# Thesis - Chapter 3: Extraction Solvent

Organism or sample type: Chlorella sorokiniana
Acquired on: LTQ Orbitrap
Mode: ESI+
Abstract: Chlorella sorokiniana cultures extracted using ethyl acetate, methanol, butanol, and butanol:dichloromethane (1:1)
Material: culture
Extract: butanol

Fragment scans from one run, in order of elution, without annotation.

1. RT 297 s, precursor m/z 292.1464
191.198,0.02; 205.048,0.02; 205.063,0.03; 205.073,0.12; 205.158,0.02; 247.088,1.00; 248.091,0.13; 274.249,0.02; 284.069,0.06

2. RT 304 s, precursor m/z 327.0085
98.984,0.13; 154.083,0.06; 174.993,0.41; 189.825,0.06; 199.115,0.07; 201.814,0.07; 205.053,0.08; 205.072,0.40; 205.091,0.11; 215.094,0.07; 251.000,1.00; 260.835,0.07; 284.070,0.29; 318.106,0.07

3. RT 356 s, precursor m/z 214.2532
89.061,0.04; 118.119,0.05; 131.063,0.04; 136.054,0.04; 141.908,0.04; 148.161,0.04; 169.005,0.04; 176.051,0.04; 205.057,0.09; 205.067,0.28; 205.084,0.05; 205.153,0.06; 209.753,0.04; 214.253,1.00

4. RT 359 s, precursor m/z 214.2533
76.938,0.05; 81.065,0.04; 102.044,0.05; 113.031,0.04; 143.938,0.04; 156.071,0.05; 158.028,0.04; 198.928,0.05; 204.984,0.08; 205.059,0.09; 205.069,0.32; 205.085,0.08; 208.861,0.04; 214.253,1.00

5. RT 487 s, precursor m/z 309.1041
85.926,0.06; 95.966,0.06; 108.925,0.06; 114.965,0.07; 167.085,0.16; 169.801,0.06; 203.062,1.00; 204.974,0.08; 205.059,0.48; 205.144,0.07; 213.931,0.06; 284.069,0.25

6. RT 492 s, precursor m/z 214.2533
56.972,0.05; 62.892,0.05; 77.082,0.05; 86.989,0.05; 143.939,0.04; 158.003,0.05; 173.983,0.05; 177.027,0.05; 199.015,0.05; 204.973,0.09; 205.049,0.11; 205.059,0.32; 205.144,0.06; 214.253,1.00

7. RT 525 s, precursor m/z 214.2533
66.057,0.04; 70.094,0.05; 88.068,0.04; 98.977,0.05; 113.841,0.04; 139.938,0.05; 162.862,0.05; 179.156,0.04; 204.984,0.07; 205.059,0.14; 205.069,0.27; 205.085,0.08; 205.154,0.05; 214.253,1.00

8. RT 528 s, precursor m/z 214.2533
55.892,0.04; 63.034,0.04; 85.016,0.05; 93.872,0.05; 97.997,0.05; 182.856,0.05; 183.134,0.05; 191.940,0.05; 194.943,0.05; 204.986,0.09; 205.061,0.11; 205.071,0.33; 209.795,0.05; 214.253,1.00

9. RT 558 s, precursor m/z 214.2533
73.949,0.05; 103.909,0.05; 119.158,0.06; 125.861,0.07; 128.978,0.05; 134.822,0.06; 150.031,0.06; 157.170,0.05; 178.028,0.05; 199.184,0.06; 204.981,0.07; 205.057,0.10; 205.067,0.36; 214.253,1.00

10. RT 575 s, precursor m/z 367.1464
177.210,0.05; 203.062,1.00; 204.967,0.04; 204.986,0.05; 205.053,0.07; 205.070,0.28; 205.089,0.06; 249.895,0.05; 284.070,0.18; 287.147,0.05; 300.048,0.04; 302.143,0.05; 319.076,0.04; 329.670,0.04

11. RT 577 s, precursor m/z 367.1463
125.862,0.04; 139.128,0.04; 185.052,0.05; 203.062,1.00; 204.982,0.05; 205.054,0.03; 205.068,0.24; 217.137,0.04; 240.873,0.03; 246.001,0.04; 248.948,0.04; 264.951,0.03; 284.070,0.12; 324.057,0.04

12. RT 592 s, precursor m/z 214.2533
64.081,0.05; 84.877,0.05; 127.944,0.05; 133.012,0.05; 135.850,0.04; 204.985,0.08; 205.060,0.08; 205.070,0.34; 205.088,0.06; 208.138,0.06; 214.253,1.00

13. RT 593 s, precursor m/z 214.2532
54.074,0.05; 57.992,0.05; 61.949,0.05; 71.053,0.05; 95.041,0.05; 113.149,0.05; 133.903,0.05; 141.035,0.06; 141.076,0.05; 174.862,0.06; 200.075,0.05; 205.071,0.41; 205.157,0.06; 214.253,1.00

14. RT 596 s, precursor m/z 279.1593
74.897,0.06; 80.971,0.07; 82.953,0.06; 83.973,0.06; 137.141,0.06; 148.864,0.06; 149.023,1.00; 167.033,0.08; 168.193,0.06; 205.070,0.47; 205.156,0.08; 220.013,0.07

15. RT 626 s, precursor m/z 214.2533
57.048,0.05; 64.994,0.05; 65.091,0.05; 74.884,0.05; 81.085,0.06; 126.856,0.06; 157.976,0.05; 158.132,0.05; 191.847,0.05; 201.780,0.07; 205.063,0.19; 205.073,0.25; 205.095,0.05; 214.253,1.00

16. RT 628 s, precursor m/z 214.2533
55.901,0.06; 101.051,0.06; 117.001,0.06; 125.867,0.06; 127.853,0.06; 147.186,0.06; 148.863,0.07; 165.924,0.06; 182.916,0.06; 183.029,0.06; 205.062,0.13; 205.072,0.36; 205.083,0.10; 214.253,1.00

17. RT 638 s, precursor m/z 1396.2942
646.028,0.13; 1086.612,0.11; 1095.458,0.55; 1139.473,0.12; 1139.745,0.23; 1162.858,1.00; 1186.948,0.14; 1188.938,0.19; 1232.741,0.20; 1233.077,0.11; 1233.185,0.15; 1323.929,0.13; 1366.848,0.24; 1391.351,0.13

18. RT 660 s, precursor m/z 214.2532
58.014,0.04; 62.926,0.05; 116.091,0.06; 138.058,0.05; 138.147,0.05; 138.935,0.05; 174.140,0.05; 186.772,0.05; 195.958,0.05; 205.065,0.17; 205.074,0.30; 205.089,0.10; 205.162,0.05; 214.253,1.00

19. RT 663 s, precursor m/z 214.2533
58.013,0.06; 66.961,0.06; 85.047,0.06; 87.111,0.06; 107.113,0.06; 109.132,0.06; 125.861,0.07; 155.140,0.07; 204.984,0.07; 205.052,0.13; 205.069,0.42; 205.085,0.07; 205.154,0.07; 214.253,1.00

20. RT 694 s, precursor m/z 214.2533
51.977,0.05; 68.029,0.06; 79.977,0.06; 86.963,0.05; 87.963,0.05; 93.089,0.05; 154.133,0.05; 155.915,0.06; 179.794,0.07; 205.065,0.09; 205.076,0.38; 205.090,0.11; 211.774,0.06; 214.253,1.00

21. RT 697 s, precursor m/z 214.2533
53.990,0.06; 55.944,0.05; 96.887,0.06; 106.135,0.06; 123.012,0.05; 132.912,0.06; 147.079,0.06; 192.797,0.06; 198.947,0.06; 204.987,0.07; 205.058,0.06; 205.073,0.39; 205.087,0.07; 214.253,1.00

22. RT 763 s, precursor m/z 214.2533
71.017,0.05; 103.013,0.06; 161.054,0.06; 167.854,0.05; 168.171,0.07; 183.007,0.06; 190.972,0.05; 205.058,0.12; 205.068,0.36; 205.080,0.07; 205.086,0.07; 205.143,0.06; 209.765,0.05; 214.253,1.00

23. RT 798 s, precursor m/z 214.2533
74.888,0.06; 81.070,0.05; 104.000,0.05; 109.127,0.05; 129.036,0.05; 137.986,0.06; 143.814,0.06; 184.206,0.06; 205.058,0.06; 205.067,0.07; 205.076,0.32; 205.087,0.08; 205.161,0.07; 214.253,1.00

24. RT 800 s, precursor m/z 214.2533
54.044,0.05; 59.926,0.06; 71.018,0.07; 76.888,0.05; 104.866,0.06; 126.970,0.08; 148.913,0.06; 195.152,0.06; 204.990,0.07; 205.054,0.08; 205.066,0.12; 205.075,0.38; 205.162,0.10; 214.253,1.00

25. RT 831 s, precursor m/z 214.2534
68.090,0.06; 79.082,0.06; 91.031,0.06; 98.981,0.06; 129.991,0.06; 139.000,0.05; 142.953,0.06; 204.987,0.08; 205.057,0.09; 205.064,0.09; 205.073,0.41; 205.095,0.08; 205.158,0.10; 214.253,1.00

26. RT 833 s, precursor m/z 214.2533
72.985,0.06; 77.064,0.06; 85.948,0.07; 90.037,0.06; 105.074,0.06; 146.854,0.07; 170.052,0.06; 171.862,0.09; 205.061,0.09; 205.072,0.49; 205.158,0.08; 214.253,1.00

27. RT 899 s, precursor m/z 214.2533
75.875,0.08; 84.110,0.06; 118.142,0.07; 132.011,0.07; 138.842,0.05; 148.002,0.06; 153.806,0.06; 169.123,0.06; 188.873,0.06; 201.149,0.05; 205.064,0.11; 205.076,0.41; 205.096,0.08; 214.253,1.00

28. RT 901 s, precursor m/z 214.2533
85.068,0.06; 90.024,0.06; 90.051,0.05; 117.851,0.05; 131.964,0.05; 158.968,0.05; 188.238,0.05; 191.978,0.06; 193.098,0.06; 204.989,0.08; 205.051,0.09; 205.064,0.05; 205.075,0.39; 214.253,1.00

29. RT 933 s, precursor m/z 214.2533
51.913,0.04; 59.937,0.05; 68.044,0.04; 84.951,0.04; 110.132,0.05; 124.090,0.06; 141.070,0.05; 205.059,0.09; 205.066,0.08; 205.076,0.38; 205.094,0.07; 214.253,1.00

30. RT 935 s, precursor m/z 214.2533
53.011,0.07; 91.989,0.06; 96.092,0.06; 109.042,0.07; 133.054,0.06; 167.013,0.06; 205.057,0.09; 205.068,0.18; 205.078,0.36; 205.098,0.07; 205.163,0.08; 207.223,0.07; 209.998,0.07; 214.253,1.00
